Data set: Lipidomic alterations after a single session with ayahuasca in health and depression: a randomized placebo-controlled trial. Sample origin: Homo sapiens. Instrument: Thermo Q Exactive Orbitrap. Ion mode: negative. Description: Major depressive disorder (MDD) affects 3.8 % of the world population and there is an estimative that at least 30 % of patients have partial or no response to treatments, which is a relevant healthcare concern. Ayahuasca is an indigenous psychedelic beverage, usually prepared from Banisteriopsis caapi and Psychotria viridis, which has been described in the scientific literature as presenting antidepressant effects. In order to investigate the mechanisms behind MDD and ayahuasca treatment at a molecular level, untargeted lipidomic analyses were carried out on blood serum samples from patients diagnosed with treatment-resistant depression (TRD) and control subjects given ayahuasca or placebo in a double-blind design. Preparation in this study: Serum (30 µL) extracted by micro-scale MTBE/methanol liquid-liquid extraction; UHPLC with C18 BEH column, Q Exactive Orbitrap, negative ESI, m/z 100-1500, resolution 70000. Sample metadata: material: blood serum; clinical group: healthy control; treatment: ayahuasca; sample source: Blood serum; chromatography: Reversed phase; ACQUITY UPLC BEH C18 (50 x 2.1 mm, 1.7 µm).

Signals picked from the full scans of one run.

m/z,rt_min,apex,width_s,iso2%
298.2468,7.93,9.1e4,8,-
122.0329,7.93,8.5e4,29,-
193.0868,7.93,7.7e4,4,-
341.1962,7.94,9.9e4,33,-
118.0411,7.94,9.8e4,10,-
217.0142,7.95,2.0e5,10,-
227.0923,7.95,9.8e4,6,-
339.3268,7.95,8.7e4,7,-
332.8839,7.95,8.7e4,30,-
249.1496,7.95,8.4e4,31,-
223.0283,7.95,7.8e4,17,-
465.2631,7.96,2.0e5,13,-
157.0506,7.96,1.0e5,38,-
224.9930,7.96,9.3e4,10,-
264.9462,7.96,8.9e4,5,-
625.2368,7.98,1.2e5,24,-
113.0608,7.98,1.1e5,9,-
471.2620,7.98,1.0e5,24,-
397.3319,7.98,9.8e4,7,-
255.9488,7.98,9.6e4,10,-
182.9887,7.98,9.3e4,8,-
789.4450,7.99,7.2e4,4,-
597.2179,8.00,2.0e5,53,-
569.2222,8.00,1.3e5,15,-
241.1446,8.00,1.2e5,27,-
396.8767,8.00,1.1e5,11,-
127.0765,8.00,1.1e5,70,-
624.2359,8.01,2.0e5,35,-
465.0326,8.01,1.7e5,9,-
401.2185,8.01,1.4e5,15,-
319.0338,8.01,1.1e5,16,-
411.3484,8.01,1.1e5,21,-
283.1917,8.01,9.0e4,29,-
467.2865,8.02,2.8e5,16,-
271.1189,8.02,1.7e5,23,-
295.9203,8.02,1.5e5,5,-
412.8957,8.02,1.4e5,10,-
257.1031,8.02,1.2e5,35,-
381.0335,8.02,8.6e4,7,-
192.1395,8.02,8.1e4,13,-
465.5746,8.04,2.1e5,12,-
403.2333,8.04,1.0e5,8,-
479.2871,8.05,1.2e5,7,-
275.0264,8.05,1.1e5,13,-
314.9805,8.05,1.0e5,9,-
446.2607,8.05,7.3e4,7,-
301.1655,8.06,1.3e5,25,-
276.9431,8.06,1.0e5,58,-
598.2196,8.06,9.9e4,4,-
183.0047,8.06,8.7e4,3,-
251.1482,8.06,8.1e4,9,-
379.2521,8.07,2.5e5,49,-
259.1187,8.07,1.2e5,11,-
685.6004,8.09,1.7e5,17,-
216.0044,8.09,1.3e5,33,-
165.0408,8.09,1.3e5,33,-
187.1341,8.09,9.8e4,4,-
390.2952,8.09,9.4e4,8,-
169.0171,8.09,9.4e4,6,-
358.9463,8.09,8.2e4,5,-
100.9336,8.09,7.4e4,8,-
466.3443,8.10,2.5e5,7,-
215.1289,8.10,1.5e5,34,-
661.5500,8.10,1.4e5,15,-
538.9987,8.10,1.1e5,6,-
333.1556,8.10,9.5e4,7,-
779.5906,8.10,9.2e4,8,-
332.8840,8.10,8.4e4,4,-
466.0418,8.10,8.2e4,5,-
137.0275,8.11,4.2e5,53,-
548.2580,8.11,3.2e5,39,-
660.5534,8.11,1.8e5,21,-
369.3011,8.11,1.6e5,13,-
389.1817,8.11,1.0e5,6,-
239.1289,8.11,9.9e4,5,-
567.2245,8.12,2.8e5,44,-
465.5789,8.12,2.8e5,4,-
465.2536,8.12,1.7e5,6,-
397.3313,8.12,1.2e5,10,-
354.0139,8.12,1.2e5,14,-
532.2865,8.12,9.9e4,8,-
413.2200,8.12,7.9e4,7,-
390.9143,8.13,1.5e5,6,-
763.5872,8.13,1.4e5,10,-
173.0819,8.13,1.3e5,5,-
217.1080,8.13,1.1e5,10,-
459.2608,8.13,1.0e5,12,-
217.0893,8.13,9.7e4,7,-
543.3206,8.13,9.4e4,6,-
551.3429,8.13,8.3e4,5,-
448.2905,8.13,7.7e4,7,-
487.2093,8.15,1.8e5,13,-
599.2157,8.15,1.3e5,24,-
301.0776,8.15,1.1e5,27,-
855.5944,8.15,8.7e4,7,-
255.9607,8.15,8.7e4,4,-
283.1553,8.15,8.5e4,10,-
267.2330,8.16,1.8e5,38,-
243.1601,8.16,1.2e5,19,-
445.2429,8.16,1.2e5,21,-
213.0154,8.16,1.1e5,35,-
621.2979,8.16,1.0e5,6,-
142.0120,8.16,8.7e4,10,-
345.1556,8.17,2.0e5,9,-
817.5786,8.17,1.4e5,27,-
157.0505,8.17,1.4e5,4,-
141.0622,8.17,1.3e5,8,-
568.2260,8.17,1.2e5,27,-
141.0921,8.17,1.2e5,19,-
154.9984,8.17,1.1e5,12,-
291.0076,8.17,1.0e5,11,-
301.0106,8.17,1.0e5,4,-
762.5850,8.18,3.3e5,26,-
778.5866,8.18,2.2e5,18,-
248.0799,8.18,1.8e5,37,-
565.2670,8.18,1.3e5,4,-
387.3294,8.18,1.1e5,11,-
264.9463,8.18,1.0e5,8,-
149.0094,8.18,7.4e4,7,-
300.0809,8.20,1.7e5,26,-
431.2275,8.20,1.4e5,24,-
343.1758,8.20,1.3e5,29,-
525.3091,8.20,1.1e5,7,-
243.1963,8.20,8.6e4,7,-
315.1812,8.20,8.6e4,4,-
351.2206,8.21,1.7e5,37,-
192.1392,8.21,1.3e5,7,-
165.0409,8.21,1.2e5,4,-
405.2130,8.21,1.2e5,14,-
225.1133,8.21,1.1e5,10,-
408.8690,8.21,9.7e4,5,-
303.1450,8.21,8.7e4,5,-
857.5183,8.22,3.6e5,4,-
474.8529,8.22,1.4e5,30,-
224.0234,8.22,1.4e5,10,-
271.2282,8.22,1.4e5,27,-
495.3174,8.22,1.0e5,10,-
431.0302,8.22,8.3e4,7,-
126.9050,8.23,1.9e5,50,-
393.1709,8.23,1.6e5,5,-
793.5674,8.23,1.6e5,10,-
449.0987,8.23,1.3e5,26,-
294.1789,8.23,1.1e5,7,-
168.0301,8.23,9.3e4,7,-
845.6107,8.25,3.2e5,32,-
465.2533,8.25,1.9e5,6,-
412.8957,8.25,1.4e5,16,-
280.9741,8.25,1.4e5,13,-
256.9459,8.25,1.3e5,12,-
203.9827,8.25,1.2e5,8,-
183.0045,8.25,1.1e5,6,-
285.1344,8.25,1.1e5,11,-
271.1915,8.25,1.0e5,6,-
833.5186,8.26,3.0e5,5,-
465.3612,8.26,2.3e5,12,-
387.2030,8.26,1.5e5,15,-
509.3583,8.26,1.5e5,6,-
141.0920,8.26,1.1e5,5,-
141.0124,8.27,2.2e5,15,-
485.2134,8.27,1.5e5,22,-
255.1239,8.27,1.2e5,4,-
276.9430,8.27,1.2e5,12,-
517.3018,8.27,1.2e5,16,-
255.9488,8.27,1.2e5,8,-
465.4305,8.28,4.1e5,28,-
465.5679,8.28,3.2e5,30,-
492.2466,8.28,2.9e5,29,-
172.1424,8.28,2.6e5,47,-
298.1564,8.28,1.9e5,7,-
465.2440,8.28,1.8e5,4,-
697.3269,8.28,1.6e5,13,-
588.3065,8.28,1.1e5,21,-
126.9872,8.28,1.0e5,7,-
529.2690,8.29,1.6e5,4,-
559.4726,8.29,1.5e5,10,-
283.1916,8.29,1.4e5,21,-
249.1498,8.29,1.3e5,6,-
259.1189,8.29,1.0e5,11,-
116.9285,8.29,8.4e4,4,-
234.1580,8.31,1.8e5,33,-
663.3194,8.31,1.6e5,15,-
137.0275,8.32,3.9e5,22,-
199.1339,8.32,2.1e5,16,-
789.6128,8.32,1.8e5,23,-
717.4620,8.32,1.7e5,20,-
633.4938,8.32,1.5e5,10,-
300.2627,8.32,1.5e5,26,-
358.9456,8.32,1.5e5,7,-
365.0318,8.32,1.2e5,9,-
159.1024,8.32,1.2e5,15,-
194.9887,8.32,1.1e5,6,-
319.0337,8.33,1.7e5,14,-
229.1079,8.33,1.6e5,32,-
592.3213,8.33,1.6e5,10,-
302.9989,8.33,1.4e5,6,-
413.2207,8.33,1.3e5,12,-
287.0446,8.33,1.2e5,38,-
125.0432,8.33,1.1e5,10,-
299.1499,8.33,1.1e5,5,-
495.4419,8.33,1.1e5,6,-
